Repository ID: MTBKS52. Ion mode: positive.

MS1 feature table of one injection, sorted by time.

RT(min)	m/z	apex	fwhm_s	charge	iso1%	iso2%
15.59	685.590	1.6e1	5	-	-	-
15.59	708.570	1.2e1	5	-	-	-
15.60	243.876	5.4e1	5	-	-	-
15.60	704.663	2.8e1	11	-	-	-
15.60	521.469	2.0e1	3	-	-	-
15.61	588.513	5.8e1	7	-	-	-
15.61	630.554	5.0e1	8	-	-	-
15.61	607.559	4.4e1	9	-	-	-
15.61	223.985	3.7e1	15	-	-	-
15.61	532.465	2.9e1	5	-	-	-
15.61	549.485	2.9e1	3	-	-	-
15.61	138.980	2.0e1	3	-	-	-
15.61	186.147	1.3e1	7	-	-	-
15.61	721.677	1.3e1	5	-	-	-
15.62	635.572	3.3e1	4	-	-	-
15.62	675.627	2.6e1	4	-	-	-
15.62	525.481	2.3e1	12	-	-	-
15.62	519.437	1.5e1	5	-	-	-
15.62	715.139	1.3e1	5	-	-	-
15.63	593.553	3.6e1	6	-	-	-
15.63	441.272	1.6e1	4	-	-	-
15.63	765.436	1.4e1	4	-	-	-
15.63	137.969	9.1e0	4	-	-	-
15.64	551.503	4.5e1	11	-	-	-
15.64	553.517	4.2e1	12	-	-	-
15.64	698.615	1.8e1	4	-	-	-
15.64	545.436	1.8e1	4	-	-	-
15.64	492.429	1.5e1	5	-	-	-
15.64	286.900	1.5e1	5	-	-	-
15.64	609.572	3.5e1	16	-	-	-
15.64	145.959	3.5e1	20	-	-	-
15.64	706.670	3.0e1	10	-	-	-
15.64	665.623	2.7e1	4	-	-	-
15.64	284.912	2.4e1	3	-	-	-
15.64	499.472	1.5e1	3	-	-	-
15.64	928.158	1.4e1	7	-	-	-
15.64	767.425	1.0e1	4	-	-	-
15.64	510.362	1.0e1	5	-	-	-
15.65	596.572	5.3e1	6	-	-	-
15.65	560.483	4.7e1	16	-	-	-
15.65	581.535	3.7e1	3	-	-	-
15.65	673.591	2.9e1	8	-	-	-
15.65	611.593	2.9e1	6	-	-	-
15.65	692.648	2.8e1	4	-	-	-
15.65	241.888	9.1e0	5	-	-	-
15.66	567.533	5.3e1	17	-	-	-
15.66	593.546	4.4e1	7	-	-	-
15.66	145.955	3.8e1	8	-	-	-
15.66	637.602	3.3e1	8	-	-	-
15.66	659.594	2.9e1	5	-	-	-
15.66	573.362	2.4e1	4	-	-	-
15.66	668.559	1.8e1	4	-	-	-
15.66	466.401	1.5e1	4	-	-	-
15.66	731.651	1.1e1	5	-	-	-
15.67	662.604	5.1e1	9	-	-	-
15.67	273.159	1.9e1	6	-	-	-
15.67	715.149	1.8e1	4	-	-	-
15.67	497.452	1.7e1	4	-	-	-
15.68	338.329	5.7e1	10	-	-	-
15.68	510.463	4.6e1	5	-	-	-
15.68	586.502	3.6e1	3	-	-	-
15.68	498.475	3.0e1	3	-	-	-
15.68	102.132	1.7e1	8	-	-	-
15.68	117.966	1.6e1	5	-	-	-
15.69	686.597	4.1e1	6	-	-	-
15.69	518.433	2.5e1	9	-	-	-
15.69	480.433	1.8e1	6	-	-	-
15.69	733.686	1.6e1	3	-	-	-
15.69	243.882	5.1e1	12	-	-	-
15.69	526.506	4.8e1	14	1	39	-
15.69	649.605	3.4e1	7	-	-	-
15.69	284.900	2.4e1	6	-	-	-
15.69	427.274	2.2e1	7	-	-	-
15.69	115.969	2.1e1	3	-	-	-
15.69	735.709	9.9e0	5	-	-	-
15.70	937.504	4.6e1	7	-	-	-
15.70	617.537	3.4e1	5	-	-	-
15.70	680.661	3.3e1	7	-	-	-
15.70	521.457	2.0e1	4	-	-	-
15.70	229.137	1.9e1	6	-	-	-
15.70	726.613	1.7e1	5	-	-	-
15.70	158.962	1.5e1	6	-	-	-
15.70	136.024	1.2e1	5	-	-	-
15.71	534.473	4.2e1	10	-	-	-
15.71	569.546	3.4e1	13	-	-	-
15.71	496.460	3.3e1	6	-	-	-
15.71	671.593	1.9e1	6	-	-	-
15.71	559.330	9.1e0	5	-	-	-
15.71	188.970	9.1e0	3	-	-	-
15.72	563.506	3.8e1	8	-	-	-
15.72	661.594	2.8e1	5	-	-	-
15.72	675.607	2.6e1	3	-	-	-
15.72	103.964	2.0e1	7	-	-	-
15.72	185.990	8.1e0	5	-	-	-
15.73	607.564	4.2e1	3	-	-	-
15.73	186.983	3.4e1	7	-	-	-
15.73	586.487	3.0e1	4	-	-	-
15.73	715.644	1.7e1	3	-	-	-
15.73	705.675	1.4e1	5	-	-	-
15.73	669.581	1.1e1	5	-	-	-
15.74	579.531	4.2e1	9	-	-	-
15.74	688.631	3.6e1	14	-	-	-
15.74	541.521	2.8e1	9	-	-	-
15.74	689.623	2.3e1	7	-	-	-
15.74	744.700	1.9e1	5	-	-	-
15.74	514.493	1.9e1	2	-	-	-
15.74	641.528	1.7e1	8	-	-	-
15.74	383.265	1.6e1	5	-	-	-
15.75	678.633	3.6e1	3	-	-	-
15.75	643.557	2.6e1	8	-	-	-
15.75	504.427	1.7e1	5	-	-	-
15.75	695.681	1.5e1	4	-	-	-
15.75	185.115	1.3e1	8	-	-	-
15.75	440.397	8.1e0	7	-	-	-
15.75	658.574	4.6e1	8	-	-	-
15.75	338.336	3.4e1	3	-	-	-
15.75	494.446	3.0e1	7	-	-	-
15.75	573.351	2.6e1	3	-	-	-
15.75	629.540	2.2e1	6	-	-	-
15.75	138.980	1.6e1	5	-	-	-
15.75	507.439	1.5e1	3	-	-	-
15.75	741.665	9.1e0	4	-	-	-
15.76	526.511	4.8e1	4	-	-	-
15.76	560.481	4.2e1	4	-	-	-
15.76	633.568	3.1e1	7	-	-	-
15.76	542.531	3.0e1	7	-	-	-
15.76	601.498	2.8e1	8	-	-	-
15.76	631.543	2.8e1	6	-	-	-
15.76	715.133	2.3e1	11	-	-	-
15.76	482.451	1.8e1	6	-	-	-
15.76	747.680	1.7e1	3	-	-	-
15.77	141.984	4.5e1	8	-	-	-
15.77	658.587	4.0e1	6	-	-	-
15.77	581.546	3.8e1	4	-	-	-
15.77	589.504	3.5e1	17	-	-	-
15.77	527.502	2.1e1	4	-	-	-
15.77	486.477	1.7e1	5	-	-	-
15.77	162.916	9.1e0	5	-	-	-
15.78	624.594	5.7e1	12	-	-	-
15.78	539.502	4.2e1	4	-	-	-
15.78	647.584	3.3e1	3	-	-	-
15.78	699.581	1.8e1	3	-	-	-
15.78	516.420	1.4e1	5	-	-	-
15.78	443.289	1.0e1	5	-	-	-
15.79	534.467	4.6e1	26	1	55	-
15.79	498.468	2.9e1	3	-	-	-
15.79	804.492	2.4e1	7	1	55	-
15.79	521.460	1.8e1	5	-	-	-
15.79	149.026	1.3e1	3	-	-	-
15.79	419.300	1.0e1	4	-	-	-
15.80	395.205	4.9e1	4	-	-	-
15.80	338.325	3.7e1	5	-	-	-
15.80	141.988	5.4e1	8	-	-	-
15.80	644.563	4.3e1	4	-	-	-
15.80	664.642	4.2e1	5	-	-	-
15.80	103.959	2.5e1	4	-	-	-
15.80	559.461	2.0e1	4	-	-	-
15.81	596.566	5.8e1	11	-	-	-
15.81	617.537	3.5e1	7	-	-	-
15.81	704.645	3.5e1	4	-	-	-
15.81	520.453	3.5e1	16	-	-	-
15.81	492.429	1.8e1	3	-	-	-
15.81	724.632	1.6e1	6	-	-	-
15.81	465.380	8.1e0	5	-	-	-
15.82	512.480	4.1e1	11	-	-	-
15.82	659.573	2.8e1	6	-	-	-
15.82	927.184	2.2e1	14	-	-	-
15.82	466.411	1.9e1	4	-	-	-
15.82	442.279	1.1e1	4	-	-	-
15.83	593.538	4.6e1	8	-	-	-
15.83	140.996	4.5e1	15	-	-	-
15.83	609.571	4.5e1	7	-	-	-
15.83	692.647	4.2e1	5	-	-	-
15.83	146.984	3.3e1	15	-	-	-
15.83	673.596	3.3e1	6	-	-	-
15.83	555.529	3.3e1	8	-	-	-
15.83	558.468	2.6e1	11	-	-	-
15.83	718.671	2.2e1	6	-	-	-
15.83	100.968	1.0e1	2	-	-	-
15.84	607.558	5.6e1	5	-	-	-
15.84	674.604	5.0e1	10	-	-	-
15.84	567.529	4.4e1	5	-	-	-
15.84	619.547	3.9e1	5	-	-	-
15.84	586.508	3.6e1	3	-	-	-
15.84	525.487	3.5e1	5	-	-	-
15.84	496.461	3.2e1	6	-	-	-
15.84	720.664	3.0e1	13	-	-	-
15.84	541.512	2.9e1	10	-	-	-
15.84	572.483	2.2e1	4	-	-	-
15.84	273.157	2.2e1	6	-	-	-
15.84	142.996	2.2e1	3	-	-	-
15.84	785.681	1.2e1	5	-	-	-
15.85	182.961	4.0e1	8	-	-	-
15.85	637.606	2.9e1	4	-	-	-
15.85	492.419	2.0e1	4	-	-	-
15.85	136.028	1.8e1	12	-	-	-
15.85	480.353	1.7e1	5	-	-	-
15.86	591.526	4.9e1	8	-	-	-
15.86	542.520	3.6e1	5	-	-	-
15.86	651.616	3.4e1	4	-	-	-
15.86	575.487	2.8e1	4	-	-	-
15.86	215.129	1.8e1	7	-	-	-
15.86	129.993	1.4e1	4	-	-	-
15.86	485.319	5.2e1	7	-	-	-
15.86	652.626	4.2e1	11	-	-	-
15.86	484.455	2.2e1	4	-	-	-
15.86	657.575	2.0e1	5	-	-	-
15.87	660.587	5.7e1	10	-	-	-
15.87	508.449	4.4e1	13	-	-	-
15.87	563.495	3.6e1	6	-	-	-
15.87	600.506	3.5e1	6	-	-	-
15.87	656.551	3.3e1	13	-	-	-
15.87	518.441	2.1e1	4	-	-	-
15.87	521.451	2.1e1	4	-	-	-
15.87	587.479	1.8e1	6	-	-	-
15.87	158.967	1.6e1	3	-	-	-
15.88	685.585	2.3e1	10	-	-	-
15.88	511.472	2.2e1	7	-	-	-
15.88	102.131	1.7e1	5	-	-	-
15.88	182.192	1.3e1	6	-	-	-
15.89	619.552	4.9e1	6	-	-	-
15.89	510.465	3.9e1	7	-	-	-
15.89	675.606	3.1e1	4	-	-	-
15.89	639.593	3.1e1	5	-	-	-
15.89	667.637	2.2e1	5	-	-	-
15.89	165.994	1.8e1	8	-	-	-
15.90	647.575	4.3e1	4	-	-	-
15.90	629.540	3.4e1	11	-	-	-
15.90	569.560	3.3e1	5	-	-	-
15.90	573.469	2.2e1	8	-	-	-
15.90	383.258	1.7e1	4	-	-	-
15.91	588.514	5.6e1	7	-	-	-
15.91	690.636	4.8e1	29	1	59	-
15.91	661.589	3.8e1	4	-	-	-
15.91	569.546	3.8e1	14	-	-	-
15.91	621.574	3.6e1	3	-	-	-
15.91	512.491	3.1e1	4	1	49	-
15.91	597.579	2.6e1	6	-	-	-
15.91	601.524	2.5e1	4	-	-	-
15.91	547.471	1.7e1	8	-	-	-
15.91	621.376	1.4e1	6	-	-	-
15.91	250.169	8.1e0	4	-	-	-
15.91	676.614	4.3e1	4	-	-	-
15.91	615.538	3.0e1	8	-	-	-
15.91	103.965	2.3e1	3	-	-	-
15.91	669.557	2.2e1	4	-	-	-
15.91	149.021	1.0e1	5	-	-	-
15.92	672.590	4.9e1	21	-	-	-
15.92	603.522	3.1e1	5	-	-	-
15.92	561.483	2.9e1	4	-	-	-
15.92	471.311	2.4e1	6	-	-	-
15.92	532.465	2.4e1	4	-	-	-
15.92	486.471	2.0e1	5	-	-	-
15.92	124.089	1.2e1	4	-	-	-
15.93	646.579	5.5e1	12	-	-	-
15.93	689.628	2.4e1	7	-	-	-
15.93	527.502	2.1e1	7	-	-	-
15.93	226.949	2.0e1	5	-	-	-
15.93	717.638	1.8e1	5	-	-	-
15.93	102.078	1.1e1	5	-	-	-
15.94	508.462	2.9e1	5	-	-	-
15.94	142.996	2.4e1	4	-	-	-
15.94	710.598	2.3e1	4	-	-	-
15.94	472.441	1.5e1	5	-	-	-
15.94	165.988	1.4e1	8	-	-	-
15.95	662.598	5.6e1	8	-	-	-
15.95	704.656	4.3e1	4	-	-	-
15.95	553.518	4.1e1	7	-	-	-
15.95	821.467	9.1e0	4	-	-	-
15.96	658.585	4.5e1	4	-	-	-
15.96	577.517	3.6e1	5	-	-	-
15.96	541.515	3.3e1	4	-	-	-
15.96	186.978	3.0e1	2	-	-	-
15.96	718.649	2.8e1	5	-	-	-
15.96	535.458	2.5e1	3	-	-	-
15.96	519.428	1.4e1	5	-	-	-
15.96	138.983	1.1e1	6	-	-	-
15.97	574.487	5.3e1	5	-	-	-
15.97	649.608	4.2e1	5	-	-	-
15.97	699.608	2.2e1	4	-	-	-
15.97	102.136	1.8e1	6	-	-	-
15.97	406.337	1.3e1	3	-	-	-
15.97	745.650	1.1e1	5	-	-	-
15.97	662.609	5.5e1	4	-	-	-
15.97	675.608	3.3e1	11	-	-	-
15.97	679.661	3.0e1	4	-	-	-
15.97	671.583	2.5e1	7	-	-	-
15.97	703.639	2.3e1	5	-	-	-
15.98	560.483	4.4e1	25	-	-	-
15.98	354.357	1.8e1	5	-	-	-
15.99	688.628	4.7e1	8	-	-	-
15.99	591.534	4.2e1	3	-	-	-
15.99	556.540	4.0e1	6	-	-	-
15.99	546.464	3.7e1	11	-	-	-
15.99	535.473	3.1e1	4	-	-	-
15.99	631.542	3.0e1	4	-	-	-
15.99	627.525	2.6e1	5	-	-	-
15.99	498.468	2.5e1	7	-	-	-
15.99	732.667	2.3e1	4	-	-	-
15.99	103.964	1.8e1	7	-	-	-
16.00	588.506	5.1e1	7	-	-	-
16.00	567.533	4.6e1	16	-	-	-
16.00	586.496	2.6e1	3	-	-	-
16.00	215.125	1.7e1	3	-	-	-
16.00	464.375	1.7e1	4	-	-	-
16.00	504.422	1.2e1	4	-	-	-
16.01	184.983	5.3e1	6	-	-	-
16.01	141.986	3.5e1	6	-	-	-
16.01	182.195	2.0e1	4	-	-	-
16.01	585.574	1.5e1	6	-	-	-
16.01	245.882	1.0e1	4	-	-	-
16.02	397.275	5.2e1	11	-	-	-
16.02	494.434	3.3e1	10	-	-	-
16.02	546.475	3.2e1	4	-	-	-
16.02	615.520	3.0e1	5	-	-	-
16.02	547.486	2.2e1	6	-	-	-
16.02	749.659	9.1e0	4	-	-	-
16.02	565.512	5.0e1	12	-	-	-
16.02	642.560	4.5e1	7	-	-	-
16.02	532.450	3.0e1	6	-	-	-
16.02	674.396	1.6e1	3	-	-	-
16.03	656.573	4.0e1	11	-	-	-
16.03	555.530	3.4e1	5	-	-	-
16.03	544.459	2.2e1	3	-	-	-
16.03	243.876	2.0e1	5	-	-	-
16.03	457.285	1.8e1	7	-	-	-
16.03	543.533	1.3e1	5	-	-	-
16.04	548.486	5.4e1	21	-	-	-
16.04	647.590	4.3e1	9	-	-	-
16.04	482.438	2.4e1	9	-	-	-
16.04	528.528	2.4e1	6	-	-	-
16.05	540.512	5.8e1	6	-	-	-
16.05	572.485	3.9e1	9	-	-	-
16.05	645.575	3.9e1	5	-	-	-
16.05	663.609	3.4e1	3	-	-	-
16.05	706.649	3.2e1	5	-	-	-
16.05	338.327	3.1e1	5	-	-	-
16.05	689.622	2.8e1	4	-	-	-
16.05	599.491	2.0e1	7	-	-	-
16.05	486.481	1.7e1	5	-	-	-
16.06	593.538	5.0e1	13	-	-	-
16.06	605.545	4.5e1	15	-	-	-
16.06	614.525	4.3e1	11	-	-	-
16.06	692.644	4.1e1	9	-	-	-
16.06	563.500	4.0e1	3	-	-	-
16.06	598.566	3.6e1	6	-	-	-
16.06	645.564	3.2e1	9	-	-	-
16.06	597.570	3.1e1	7	-	-	-
16.06	223.985	2.3e1	8	-	-	-
16.06	733.665	2.2e1	5	-	-	-
16.06	484.466	2.1e1	4	-	-	-
16.07	635.581	4.7e1	7	-	-	-
16.07	607.557	4.6e1	8	-	-	-
16.07	631.546	4.2e1	13	-	-	-
16.07	143.963	4.1e1	16	-	-	-
16.07	589.509	3.9e1	19	-	-	-
16.07	617.536	3.8e1	4	-	-	-
16.07	657.557	2.4e1	14	-	-	-
16.07	182.193	1.8e1	6	-	-	-
16.07	513.493	1.6e1	12	-	-	-
16.07	696.582	1.5e1	4	-	-	-
16.08	595.556	4.4e1	12	-	-	-
16.08	704.644	4.3e1	11	-	-	-
16.08	551.503	4.2e1	8	-	-	-
16.08	700.608	3.5e1	7	-	-	-
16.08	569.552	3.2e1	3	-	-	-
16.08	419.299	2.0e1	5	-	-	-
16.08	136.025	1.7e1	6	-	-	-
16.08	383.265	1.4e1	6	-	-	-
16.08	217.111	1.0e1	4	-	-	-
16.08	609.576	5.3e1	6	-	-	-
16.08	574.505	4.8e1	4	-	-	-
16.08	619.556	3.8e1	6	-	-	-
16.08	665.616	3.5e1	3	-	-	-
16.08	586.504	3.4e1	4	-	-	-
16.08	673.600	3.3e1	4	-	-	-
16.08	716.649	2.6e1	6	-	-	-
16.08	506.428	2.6e1	5	-	-	-
16.08	699.597	2.2e1	13	-	-	-
16.08	927.190	1.7e1	2	-	-	-
16.08	747.672	1.2e1	4	-	-	-
16.09	624.584	5.8e1	9	-	-	-
16.09	602.528	5.7e1	6	-	-	-
16.09	619.547	4.5e1	5	-	-	-
16.09	702.621	4.4e1	3	-	-	-
16.09	512.480	4.1e1	4	-	-	-
16.09	558.483	2.2e1	5	-	-	-
16.09	359.227	9.1e0	5	-	-	-
16.09	138.984	9.1e0	4	-	-	-
16.09	245.876	8.5e0	5	-	-	-
16.10	512.492	4.3e1	8	-	-	-
16.10	577.511	3.8e1	5	-	-	-
16.10	520.451	2.8e1	7	-	-	-
16.10	523.462	2.7e1	6	-	-	-
16.10	265.955	2.6e1	5	-	-	-
16.11	581.541	5.3e1	15	-	-	-
16.11	661.588	4.3e1	5	-	-	-
16.11	441.295	3.3e1	4	-	-	-
16.11	687.594	3.0e1	6	-	-	-
16.11	427.277	2.5e1	4	-	-	-
